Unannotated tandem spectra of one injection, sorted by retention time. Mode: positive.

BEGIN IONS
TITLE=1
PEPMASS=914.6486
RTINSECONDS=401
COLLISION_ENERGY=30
163.9853 41
184.0736 100
191.8660 53
201.1860 43
477.6538 39
503.6898 47
544.3211 49
END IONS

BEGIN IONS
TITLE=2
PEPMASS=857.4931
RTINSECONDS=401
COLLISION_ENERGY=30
127.0206 15
161.0999 17
184.0733 100
442.6686 16
524.3111 21
END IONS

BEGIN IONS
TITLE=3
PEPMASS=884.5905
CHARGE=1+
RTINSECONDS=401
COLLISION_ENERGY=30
124.9997 2
184.0732 100
185.0759 1
826.5353 3
END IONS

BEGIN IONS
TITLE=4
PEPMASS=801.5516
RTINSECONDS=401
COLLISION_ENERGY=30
86.0963 4
124.9995 2
184.0732 100
219.1741 19
END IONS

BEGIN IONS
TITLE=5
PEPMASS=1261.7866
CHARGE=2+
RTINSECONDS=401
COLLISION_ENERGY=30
178.5918 5
184.0747 5
198.0899 5
236.7480 5
427.6775 5
560.8021 5
665.4540 100
665.5895 4
666.4575 32
789.4434 45
790.4558 18
848.5202 46
849.5273 20
END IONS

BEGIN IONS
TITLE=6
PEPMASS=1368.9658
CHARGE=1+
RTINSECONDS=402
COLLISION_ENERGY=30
184.0732 100
185.0769 18
305.7958 5
422.7430 5
END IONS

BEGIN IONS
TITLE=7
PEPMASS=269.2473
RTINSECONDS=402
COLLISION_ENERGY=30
114.0299 93
123.0803 99
130.1558 94
147.1437 100
END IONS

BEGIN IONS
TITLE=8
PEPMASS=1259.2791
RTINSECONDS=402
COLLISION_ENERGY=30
168.8422 35
184.0726 38
440.7330 33
494.0024 36
524.3132 100
END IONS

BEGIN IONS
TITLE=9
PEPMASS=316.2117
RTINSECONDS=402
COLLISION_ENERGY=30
51.9320 49
93.1260 61
102.0910 73
316.2149 100
END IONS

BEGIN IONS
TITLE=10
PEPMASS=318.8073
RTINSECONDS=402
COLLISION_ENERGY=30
51.8115 33
53.3424 33
54.7903 35
68.2875 36
77.4672 34
78.6216 33
97.0649 42
99.0440 100
123.0805 49
172.3366 43
END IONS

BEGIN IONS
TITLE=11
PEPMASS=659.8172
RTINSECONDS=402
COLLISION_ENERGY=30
89.0591 91
94.0715 100
195.7819 100
202.9967 84
311.9489 84
452.4424 92
END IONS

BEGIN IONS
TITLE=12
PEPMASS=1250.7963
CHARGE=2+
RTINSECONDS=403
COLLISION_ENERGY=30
184.0728 100
228.3120 10
524.3161 21
593.7666 8
641.4482 13
665.4561 52
666.4587 28
667.4573 11
789.4504 24
790.4574 16
826.5391 17
848.5220 29
849.5280 25
1013.8324 8
1590.6980 10
END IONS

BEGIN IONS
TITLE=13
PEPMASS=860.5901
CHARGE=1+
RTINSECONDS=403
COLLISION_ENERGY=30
119.9298 3
184.0733 100
185.0769 2
802.5494 4
END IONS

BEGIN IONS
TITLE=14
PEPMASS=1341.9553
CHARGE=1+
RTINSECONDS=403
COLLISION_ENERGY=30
160.9235 7
184.0731 100
185.0766 11
218.9924 7
297.9340 7
539.6987 8
935.8727 7
END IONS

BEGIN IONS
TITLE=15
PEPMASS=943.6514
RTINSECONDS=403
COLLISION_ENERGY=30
184.0731 100
300.0139 10
301.0139 5
343.3721 4
391.2437 4
524.3143 13
525.3218 4
691.4012 4
END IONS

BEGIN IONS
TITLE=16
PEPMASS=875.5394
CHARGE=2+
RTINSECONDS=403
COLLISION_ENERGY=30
157.8537 15
166.1590 35
184.0731 17
292.3409 16
361.4357 18
857.5521 73
858.0536 100
1549.9169 21
END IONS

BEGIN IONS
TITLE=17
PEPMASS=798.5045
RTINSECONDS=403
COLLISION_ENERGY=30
86.0962 6
125.0002 2
138.0613 1
146.9814 4
184.0731 100
185.0764 2
355.1911 2
615.4384 10
616.4529 2
739.4305 3
END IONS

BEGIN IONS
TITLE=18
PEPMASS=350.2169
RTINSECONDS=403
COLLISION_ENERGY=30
59.6755 79
88.6898 100
94.8620 90
317.4290 84
END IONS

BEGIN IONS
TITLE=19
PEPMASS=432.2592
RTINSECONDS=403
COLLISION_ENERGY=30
88.1119 100
97.0643 52
323.0227 64
341.1751 45
357.9379 55
END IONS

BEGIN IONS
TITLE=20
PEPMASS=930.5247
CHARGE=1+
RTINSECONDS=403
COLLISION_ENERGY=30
146.9824 31
184.0741 15
303.9704 10
336.9648 12
351.7240 11
395.0797 9
487.1776 10
665.4532 100
789.4528 23
848.5203 21
888.7734 13
END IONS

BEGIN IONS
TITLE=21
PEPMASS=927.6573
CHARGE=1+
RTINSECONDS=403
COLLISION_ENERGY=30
117.0817 67
141.8957 65
184.0722 100
334.0635 66
432.9298 71
END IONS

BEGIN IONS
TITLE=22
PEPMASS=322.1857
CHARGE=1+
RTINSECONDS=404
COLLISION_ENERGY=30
65.7491 87
67.9448 95
74.7839 89
101.4352 89
112.7308 91
154.9546 100
262.1833 94
END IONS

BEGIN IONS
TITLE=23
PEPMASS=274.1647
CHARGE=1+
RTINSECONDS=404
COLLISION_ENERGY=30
113.0593 81
162.9898 50
193.1222 70
221.1178 56
239.1290 100
END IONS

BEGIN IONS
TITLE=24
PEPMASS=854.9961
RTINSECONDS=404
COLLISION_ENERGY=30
105.0692 2
133.9960 2
184.0732 100
185.0769 8
245.0137 2
363.3706 2
524.3118 6
849.5197 2
END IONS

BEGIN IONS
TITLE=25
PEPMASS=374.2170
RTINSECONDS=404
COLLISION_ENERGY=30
69.9845 73
78.6424 70
88.1118 100
113.0601 83
123.4282 78
END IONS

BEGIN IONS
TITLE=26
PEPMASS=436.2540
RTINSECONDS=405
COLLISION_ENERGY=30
84.8043 41
101.2649 44
149.0232 100
181.5505 43
240.7293 41
END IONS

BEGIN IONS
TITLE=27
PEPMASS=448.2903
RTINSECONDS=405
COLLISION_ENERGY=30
68.2181 41
80.4588 44
88.1119 100
END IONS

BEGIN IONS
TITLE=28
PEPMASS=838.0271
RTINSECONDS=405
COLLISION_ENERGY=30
104.1060 2
125.0006 2
146.9819 6
184.0732 100
185.0767 6
260.0484 2
333.2550 2
524.3161 4
665.4543 6
666.4541 4
END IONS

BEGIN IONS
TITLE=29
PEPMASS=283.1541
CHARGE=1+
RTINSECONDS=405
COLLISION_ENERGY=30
52.5659 98
72.0044 100
114.2417 98
END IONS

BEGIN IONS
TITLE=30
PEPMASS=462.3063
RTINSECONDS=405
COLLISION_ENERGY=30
88.1119 100
99.0443 78
159.0660 79
176.0643 63
306.1153 74
END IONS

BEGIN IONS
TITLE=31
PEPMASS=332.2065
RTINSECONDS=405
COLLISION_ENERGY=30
54.3985 90
94.5318 83
117.3194 77
169.0867 100
330.7031 89
END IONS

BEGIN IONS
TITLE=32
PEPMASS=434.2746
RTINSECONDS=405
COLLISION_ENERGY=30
78.1352 72
200.3351 100
268.6320 84
301.1828 74
392.4894 74
431.5243 84
END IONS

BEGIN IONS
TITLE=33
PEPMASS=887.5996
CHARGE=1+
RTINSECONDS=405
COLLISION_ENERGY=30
104.6001 15
107.6764 15
118.1795 14
132.1809 15
184.0736 100
185.0768 31
205.1502 17
END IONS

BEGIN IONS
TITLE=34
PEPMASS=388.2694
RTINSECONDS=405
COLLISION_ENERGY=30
55.5871 24
64.5635 25
81.5919 24
88.1121 100
120.5734 24
211.5897 24
292.5742 25
299.6198 24
320.3557 25
END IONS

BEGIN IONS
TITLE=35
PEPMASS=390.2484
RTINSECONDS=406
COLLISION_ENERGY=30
88.1119 22
123.0805 16
149.0233 100
167.0341 25
END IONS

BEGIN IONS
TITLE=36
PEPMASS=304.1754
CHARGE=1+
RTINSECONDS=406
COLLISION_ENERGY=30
64.2543 100
66.5368 93
71.1281 81
71.5810 92
170.4590 91
176.1668 89
240.4396 97
END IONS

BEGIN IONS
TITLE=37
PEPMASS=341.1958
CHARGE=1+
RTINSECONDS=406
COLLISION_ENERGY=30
81.9183 88
125.9628 100
156.0740 83
236.7312 81
END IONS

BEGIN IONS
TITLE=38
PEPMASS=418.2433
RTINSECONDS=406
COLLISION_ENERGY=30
83.1189 68
88.1122 100
103.8922 78
249.8062 67
315.2208 70
339.3927 86
344.1711 90
404.3828 75
END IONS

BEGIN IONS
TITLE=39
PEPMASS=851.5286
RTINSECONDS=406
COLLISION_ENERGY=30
113.8981 7
128.9927 6
135.0822 6
146.9819 17
184.0730 100
214.2072 6
230.0229 6
666.4584 12
667.4624 18
668.4654 35
END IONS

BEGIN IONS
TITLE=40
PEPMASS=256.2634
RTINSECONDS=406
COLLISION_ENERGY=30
71.0807 19
109.6628 18
121.7937 21
207.1990 21
256.2642 100
END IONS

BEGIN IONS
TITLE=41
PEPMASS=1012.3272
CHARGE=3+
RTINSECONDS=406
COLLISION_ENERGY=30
240.8980 6
242.3143 5
284.1880 8
285.1857 6
286.7935 5
318.0458 5
385.2729 6
479.3158 6
617.9059 6
759.9961 7
768.4778 7
911.6020 9
911.9393 9
1012.3314 100
1151.7306 9
1284.8156 7
1397.5621 7
END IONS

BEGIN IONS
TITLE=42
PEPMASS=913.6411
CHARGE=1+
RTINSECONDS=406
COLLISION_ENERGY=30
144.0759 43
184.0740 100
392.2184 42
424.0229 50
END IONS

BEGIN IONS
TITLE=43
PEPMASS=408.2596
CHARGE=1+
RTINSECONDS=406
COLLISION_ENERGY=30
81.6069 100
158.3947 95
245.6229 92
354.6313 90
394.7483 87
END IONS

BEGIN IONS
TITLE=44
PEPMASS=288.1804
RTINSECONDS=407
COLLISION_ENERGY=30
88.0754 36
106.0861 100
196.8566 21
227.1992 22
END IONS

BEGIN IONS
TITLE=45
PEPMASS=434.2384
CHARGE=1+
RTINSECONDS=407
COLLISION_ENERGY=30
80.5033 88
88.1120 100
97.0649 81
END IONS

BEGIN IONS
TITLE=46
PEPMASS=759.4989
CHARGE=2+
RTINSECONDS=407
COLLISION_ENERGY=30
184.0738 85
184.1693 77
202.1079 100
285.1816 90
330.0759 46
476.3210 56
476.8173 61
485.2857 50
534.9199 57
585.3830 43
601.3946 51
618.5195 83
759.4953 92
851.5406 48
859.5477 66
1149.2321 49
END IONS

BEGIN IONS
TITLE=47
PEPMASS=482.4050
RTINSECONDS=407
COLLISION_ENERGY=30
89.0595 43
133.0862 100
165.0906 22
227.8956 25
241.9164 27
283.1738 30
END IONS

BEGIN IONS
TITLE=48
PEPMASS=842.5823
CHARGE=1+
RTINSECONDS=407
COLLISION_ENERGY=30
149.0264 5
184.0732 100
230.1340 4
282.0089 4
396.2768 5
651.7849 5
659.4644 24
660.6880 4
783.4562 15
END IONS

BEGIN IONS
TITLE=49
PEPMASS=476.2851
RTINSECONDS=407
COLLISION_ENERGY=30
104.9771 83
120.9117 97
255.8629 85
376.9376 100
END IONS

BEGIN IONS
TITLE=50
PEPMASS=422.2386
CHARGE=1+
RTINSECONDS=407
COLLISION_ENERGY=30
92.3692 100
97.0190 90
224.2094 100
260.4264 92
369.6246 98
END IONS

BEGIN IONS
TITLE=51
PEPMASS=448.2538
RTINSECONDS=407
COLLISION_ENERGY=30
58.0326 45
88.1117 100
169.0661 42
212.7840 41
303.2691 38
439.1933 45
END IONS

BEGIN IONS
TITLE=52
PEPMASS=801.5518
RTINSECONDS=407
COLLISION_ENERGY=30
86.0963 3
124.9995 2
184.0733 100
219.1741 13
END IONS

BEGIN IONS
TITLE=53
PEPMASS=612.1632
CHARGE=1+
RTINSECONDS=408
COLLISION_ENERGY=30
69.9932 15
129.9443 16
200.1104 15
223.0635 71
225.0418 21
281.0521 40
299.0619 100
355.0694 90
379.0028 15
END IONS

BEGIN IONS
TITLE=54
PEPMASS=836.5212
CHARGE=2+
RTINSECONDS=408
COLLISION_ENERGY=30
172.1994 3
184.0731 87
524.2949 3
631.4734 4
641.4622 7
653.4536 100
654.4603 9
665.4549 13
666.4594 4
732.2747 3
777.4413 32
836.5208 26
END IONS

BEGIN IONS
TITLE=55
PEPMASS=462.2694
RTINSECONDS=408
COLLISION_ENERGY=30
88.1117 88
131.1955 74
258.7320 84
326.4436 91
339.7521 100
END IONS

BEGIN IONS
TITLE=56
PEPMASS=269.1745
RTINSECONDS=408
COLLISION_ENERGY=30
52.8553 74
60.7035 73
91.7585 70
95.0729 87
112.3984 84
123.0801 100
170.7132 81
245.7207 87
END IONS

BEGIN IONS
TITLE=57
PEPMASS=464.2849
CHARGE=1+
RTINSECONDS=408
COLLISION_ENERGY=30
57.5388 74
95.7884 73
250.7405 100
END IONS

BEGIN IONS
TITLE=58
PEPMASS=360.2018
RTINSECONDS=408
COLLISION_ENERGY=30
51.5609 59
88.1122 100
191.2963 57
264.9538 61
END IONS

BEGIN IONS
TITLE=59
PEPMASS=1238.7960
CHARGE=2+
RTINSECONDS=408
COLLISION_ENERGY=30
184.0737 84
227.0689 30
489.1328 35
641.4603 100
642.4572 57
665.4617 41
665.6511 33
824.5150 47
825.5319 59
END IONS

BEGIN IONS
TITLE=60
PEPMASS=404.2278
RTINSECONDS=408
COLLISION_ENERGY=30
88.1117 100
114.0444 74
131.1077 80
332.3117 82
END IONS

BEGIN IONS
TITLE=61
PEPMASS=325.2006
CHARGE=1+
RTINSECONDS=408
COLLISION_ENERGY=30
117.9150 64
123.0806 100
142.1428 73
172.8822 65
226.9857 64
315.2282 67
END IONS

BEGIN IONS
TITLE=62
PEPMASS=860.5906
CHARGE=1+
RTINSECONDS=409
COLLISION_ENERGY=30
125.0000 1
184.0732 100
185.0760 2
802.5358 4
END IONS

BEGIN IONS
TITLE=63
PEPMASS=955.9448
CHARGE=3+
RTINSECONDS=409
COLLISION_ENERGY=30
202.1075 21
216.1240 27
285.1823 16
385.2696 8
441.0030 6
485.2883 11
533.3343 11
581.3776 7
617.9182 7
674.9217 7
709.4551 6
760.0042 8
817.5306 9
884.5714 8
955.9478 100
1265.7380 7
1341.8894 7
2181.1877 6
END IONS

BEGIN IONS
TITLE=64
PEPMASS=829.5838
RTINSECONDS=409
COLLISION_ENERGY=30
93.9985 1
102.8528 1
125.0004 3
146.9823 1
184.0731 100
185.0766 24
186.0774 17
187.0809 2
609.0615 1
802.7638 1
END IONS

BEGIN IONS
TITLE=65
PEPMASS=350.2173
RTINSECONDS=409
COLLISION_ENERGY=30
152.6784 87
242.2433 80
328.5502 100
END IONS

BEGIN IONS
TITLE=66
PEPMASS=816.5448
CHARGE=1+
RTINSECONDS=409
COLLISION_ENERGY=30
86.0967 2
184.0731 100
185.0766 27
186.0778 15
249.1148 1
249.7441 2
371.6739 2
549.3397 2
656.3358 2
END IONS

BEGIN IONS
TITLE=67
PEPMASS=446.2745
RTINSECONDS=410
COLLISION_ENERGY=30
88.1120 100
178.2136 43
367.1642 44
368.9603 44
END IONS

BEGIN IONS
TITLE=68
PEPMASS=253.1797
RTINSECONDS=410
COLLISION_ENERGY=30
84.0139 80
84.7555 82
131.6076 98
139.4412 100
227.8254 96
END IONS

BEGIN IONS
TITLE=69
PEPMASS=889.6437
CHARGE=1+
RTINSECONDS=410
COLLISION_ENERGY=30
92.8627 15
135.1009 15
184.0733 100
214.0748 18
242.7880 16
560.0183 17
769.7208 20
END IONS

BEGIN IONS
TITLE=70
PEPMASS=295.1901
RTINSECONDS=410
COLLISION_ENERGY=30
53.2715 71
66.0390 100
97.9545 80
END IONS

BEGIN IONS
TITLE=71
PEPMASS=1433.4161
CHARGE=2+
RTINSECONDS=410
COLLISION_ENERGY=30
208.3864 7
216.1233 19
285.1816 13
298.2017 13
385.2676 8
668.4492 7
800.5550 7
1091.7181 6
1433.4183 100
1716.5117 7
END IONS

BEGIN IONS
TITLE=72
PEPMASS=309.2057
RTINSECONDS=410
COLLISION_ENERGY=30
54.8877 93
56.9910 100
182.2336 92
END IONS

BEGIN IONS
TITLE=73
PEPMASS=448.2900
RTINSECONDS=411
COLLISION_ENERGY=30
54.2922 41
88.1124 100
120.2113 49
203.6964 39
218.3839 46
235.6285 48
266.6874 44
297.8110 44
END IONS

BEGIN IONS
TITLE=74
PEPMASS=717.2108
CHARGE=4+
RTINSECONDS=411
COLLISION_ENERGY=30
202.1084 27
216.1226 22
287.5822 14
391.0350 15
476.3138 21
587.0715 13
692.6929 16
717.2115 100
1151.4789 15
END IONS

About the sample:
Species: Caenorhabditis elegans
Mass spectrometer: Thermo Orbitrap ID-X Tribrid
Study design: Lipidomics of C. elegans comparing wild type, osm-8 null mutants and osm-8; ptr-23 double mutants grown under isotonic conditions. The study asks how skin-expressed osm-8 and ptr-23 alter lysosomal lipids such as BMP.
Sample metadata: genotype: wild type; medium: NGM plates with OP50, 51 mM NaCl; method: positive mode lipidomics, C18; time: day 1 adult; material: whole worms (day 1 adults)
Project: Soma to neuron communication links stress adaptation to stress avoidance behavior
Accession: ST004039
